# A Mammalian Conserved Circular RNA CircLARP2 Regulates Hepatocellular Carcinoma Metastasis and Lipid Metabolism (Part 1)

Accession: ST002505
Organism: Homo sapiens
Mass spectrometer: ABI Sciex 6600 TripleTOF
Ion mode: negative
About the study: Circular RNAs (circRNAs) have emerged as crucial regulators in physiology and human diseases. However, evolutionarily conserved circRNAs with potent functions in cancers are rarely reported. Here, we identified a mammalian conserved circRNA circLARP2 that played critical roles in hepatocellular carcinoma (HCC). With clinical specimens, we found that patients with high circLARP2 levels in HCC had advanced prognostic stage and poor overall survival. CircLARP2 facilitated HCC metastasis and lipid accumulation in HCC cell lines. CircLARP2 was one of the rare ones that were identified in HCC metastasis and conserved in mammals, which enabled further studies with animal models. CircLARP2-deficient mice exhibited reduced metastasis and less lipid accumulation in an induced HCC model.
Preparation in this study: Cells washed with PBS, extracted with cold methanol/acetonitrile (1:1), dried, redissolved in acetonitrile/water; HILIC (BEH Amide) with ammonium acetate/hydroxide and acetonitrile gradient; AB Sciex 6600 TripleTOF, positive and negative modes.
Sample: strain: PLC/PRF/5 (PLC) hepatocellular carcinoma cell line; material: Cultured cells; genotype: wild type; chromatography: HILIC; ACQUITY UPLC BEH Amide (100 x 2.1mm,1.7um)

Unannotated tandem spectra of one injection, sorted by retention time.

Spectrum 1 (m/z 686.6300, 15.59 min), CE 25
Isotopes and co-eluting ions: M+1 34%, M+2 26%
198.088: 783
228.002: 831
278.913: 1000
289.316: 772

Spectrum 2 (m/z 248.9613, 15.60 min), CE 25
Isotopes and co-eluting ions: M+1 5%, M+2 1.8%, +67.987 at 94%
112.985: 1000
180.910: 30

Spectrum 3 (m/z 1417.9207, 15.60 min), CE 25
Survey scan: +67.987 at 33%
78.958: 68
152.995: 365
253.218: 1000
279.234: 835
389.211: 168
415.228: 167
801.414: 71
827.427: 295
853.448: 93
1417.919: 613

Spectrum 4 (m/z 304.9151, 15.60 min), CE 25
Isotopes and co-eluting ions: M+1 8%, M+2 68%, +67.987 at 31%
146.961: 149
174.956: 1000
304.914: 32

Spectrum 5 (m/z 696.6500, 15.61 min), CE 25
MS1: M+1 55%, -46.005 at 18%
99.105: 62
116.030: 65
202.929: 59
214.064: 61
392.391: 133
650.649: 1000

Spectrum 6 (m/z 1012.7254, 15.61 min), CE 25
78.958: 101
112.985: 941
168.043: 308
281.249: 488
282.253: 247
283.265: 77
669.535: 316
670.541: 566
672.532: 96
952.797: 1000

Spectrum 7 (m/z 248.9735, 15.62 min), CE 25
112.985: 1000
248.974: 870

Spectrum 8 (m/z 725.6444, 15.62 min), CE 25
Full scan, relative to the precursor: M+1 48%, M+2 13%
78.165: 651
92.833: 682
248.426: 722
301.946: 1000
400.534: 719
405.851: 723

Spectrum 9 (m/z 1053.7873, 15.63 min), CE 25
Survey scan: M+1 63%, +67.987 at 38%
112.985: 1000
175.976: 46
258.775: 48
272.888: 48
568.259: 50
669.541: 50

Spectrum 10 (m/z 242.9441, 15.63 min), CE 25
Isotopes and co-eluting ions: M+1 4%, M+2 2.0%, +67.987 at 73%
146.961: 254
174.956: 1000

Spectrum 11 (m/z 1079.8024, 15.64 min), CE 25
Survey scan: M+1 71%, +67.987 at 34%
112.985: 1000
193.992: 41
216.757: 50
291.780: 49
737.753: 59

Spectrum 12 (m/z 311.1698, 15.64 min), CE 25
146.961: 90
174.956: 1000
242.944: 42
311.169: 231

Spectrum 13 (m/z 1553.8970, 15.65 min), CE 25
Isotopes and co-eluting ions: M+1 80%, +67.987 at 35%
82.504: 262
84.902: 273
163.266: 273
187.298: 263
253.219: 1000
279.234: 548
485.042: 261
562.686: 277
1411.490: 286
1417.924: 530

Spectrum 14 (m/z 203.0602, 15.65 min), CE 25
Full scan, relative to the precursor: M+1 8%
114.938: 96
115.920: 33
118.966: 79
156.999: 50
158.997: 52
160.892: 51
161.013: 1000
203.060: 239

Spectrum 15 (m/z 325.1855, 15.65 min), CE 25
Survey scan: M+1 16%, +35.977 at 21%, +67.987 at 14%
104.953: 30
144.903: 26
146.961: 39
189.008: 265
279.857: 48
301.901: 37
325.185: 1000

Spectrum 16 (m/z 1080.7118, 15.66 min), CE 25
109.469: 34
112.985: 1000
217.860: 39
246.371: 33

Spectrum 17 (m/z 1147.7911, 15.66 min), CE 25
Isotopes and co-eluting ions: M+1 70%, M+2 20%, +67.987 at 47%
92.957: 59
112.985: 1000
180.972: 67
301.950: 110
380.020: 66

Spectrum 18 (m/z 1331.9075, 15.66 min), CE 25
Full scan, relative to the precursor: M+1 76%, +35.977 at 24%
78.958: 377
152.995: 573
227.203: 250
253.218: 1000
267.233: 398
340.320: 151
389.212: 451
496.308: 175
655.445: 159
985.411: 225

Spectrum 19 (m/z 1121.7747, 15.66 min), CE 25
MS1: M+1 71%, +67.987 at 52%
86.948: 86
112.985: 1000
180.973: 172
217.789: 101
513.167: 106
742.826: 106

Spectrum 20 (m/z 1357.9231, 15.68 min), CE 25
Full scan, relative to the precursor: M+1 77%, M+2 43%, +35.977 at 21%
78.958: 220
152.995: 386
253.218: 1000
267.234: 268
389.210: 322
403.228: 44
407.223: 107
643.438: 131
657.447: 146
1357.913: 114

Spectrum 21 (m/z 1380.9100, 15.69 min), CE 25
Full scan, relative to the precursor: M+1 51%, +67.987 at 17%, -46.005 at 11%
174.862: 167
222.925: 172
253.218: 1000
254.222: 460
267.232: 261
389.212: 221
517.724: 173
688.644: 182
816.435: 299
1380.906: 470

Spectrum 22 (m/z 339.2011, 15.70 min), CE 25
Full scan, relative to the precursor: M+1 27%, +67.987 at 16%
114.938: 39
158.928: 38
203.936: 42
301.904: 73
339.201: 1000

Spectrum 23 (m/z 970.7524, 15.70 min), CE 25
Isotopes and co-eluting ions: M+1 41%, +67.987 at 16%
79.905: 194
112.985: 217
281.250: 1000
301.899: 347
421.407: 261
558.241: 182
579.322: 222
910.730: 352

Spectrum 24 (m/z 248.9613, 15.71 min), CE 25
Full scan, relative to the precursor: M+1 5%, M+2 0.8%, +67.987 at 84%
112.985: 1000
180.910: 31

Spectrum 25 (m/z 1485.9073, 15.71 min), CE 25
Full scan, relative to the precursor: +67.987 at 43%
220.088: 381
253.218: 1000
279.233: 722
301.903: 585
1417.923: 729

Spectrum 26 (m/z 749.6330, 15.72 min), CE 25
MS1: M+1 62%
85.924: 535
142.075: 576
215.142: 1000
605.848: 683
654.212: 597
696.982: 623

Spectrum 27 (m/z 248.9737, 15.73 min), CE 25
112.985: 1000
248.974: 831

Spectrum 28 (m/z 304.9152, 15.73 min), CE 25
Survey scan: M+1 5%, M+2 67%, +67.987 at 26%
146.961: 156
174.956: 1000

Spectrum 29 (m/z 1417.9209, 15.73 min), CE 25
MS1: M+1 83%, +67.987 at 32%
152.996: 241
253.218: 1000
279.233: 564
281.249: 145
389.212: 270
419.330: 112
801.394: 109
872.009: 99
890.924: 120
1417.915: 384

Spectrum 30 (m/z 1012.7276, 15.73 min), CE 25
78.958: 135
112.985: 576
168.043: 308
281.249: 270
282.254: 141
283.265: 150
668.524: 207
669.538: 188
670.541: 342
952.797: 1000
